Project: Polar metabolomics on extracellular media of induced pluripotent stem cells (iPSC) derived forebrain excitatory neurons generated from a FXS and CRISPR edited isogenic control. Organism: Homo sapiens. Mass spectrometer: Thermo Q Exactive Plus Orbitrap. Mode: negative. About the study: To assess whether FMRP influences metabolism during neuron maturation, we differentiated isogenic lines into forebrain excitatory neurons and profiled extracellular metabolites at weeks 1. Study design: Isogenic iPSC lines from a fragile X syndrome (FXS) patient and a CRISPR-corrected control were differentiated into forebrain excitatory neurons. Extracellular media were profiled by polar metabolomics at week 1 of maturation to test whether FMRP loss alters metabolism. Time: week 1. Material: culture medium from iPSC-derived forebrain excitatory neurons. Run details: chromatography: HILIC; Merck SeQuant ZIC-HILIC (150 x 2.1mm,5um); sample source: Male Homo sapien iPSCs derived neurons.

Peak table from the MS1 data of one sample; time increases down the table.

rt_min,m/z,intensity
12.79,77.968,2.9e4
12.81,107.036,8.0e4
12.81,220.084,4.7e4
12.81,76.990,3.4e4
12.81,205.086,3.3e4
12.84,294.179,4.9e4
12.89,71.012,3.2e4
12.91,117.019,1.4e5
12.91,153.066,4.6e4
12.91,190.061,4.4e4
12.91,239.068,3.8e4
12.91,72.992,3.5e4
12.91,149.082,3.4e4
12.91,132.983,3.2e4
12.91,168.077,3.1e4
12.91,196.903,2.9e4
12.94,125.899,3.5e4
12.96,188.954,4.3e4
12.96,246.930,3.2e4
12.98,222.915,6.8e4
13.01,196.935,4.4e4
13.01,262.908,3.7e4
13.01,215.057,3.7e4
13.01,182.056,3.3e4
13.01,176.065,3.1e4
13.06,159.893,4.2e4
13.08,216.089,2.2e5
13.08,117.020,1.9e5
13.08,119.060,1.2e5
13.08,237.089,1.1e5
13.08,169.051,1.0e5
13.08,182.046,9.5e4
13.08,243.100,8.9e4
13.08,240.089,7.4e4
13.08,117.045,6.8e4
13.08,144.019,6.5e4
13.08,244.084,6.4e4
13.08,230.068,6.3e4
13.08,172.070,6.2e4
13.08,146.046,6.2e4
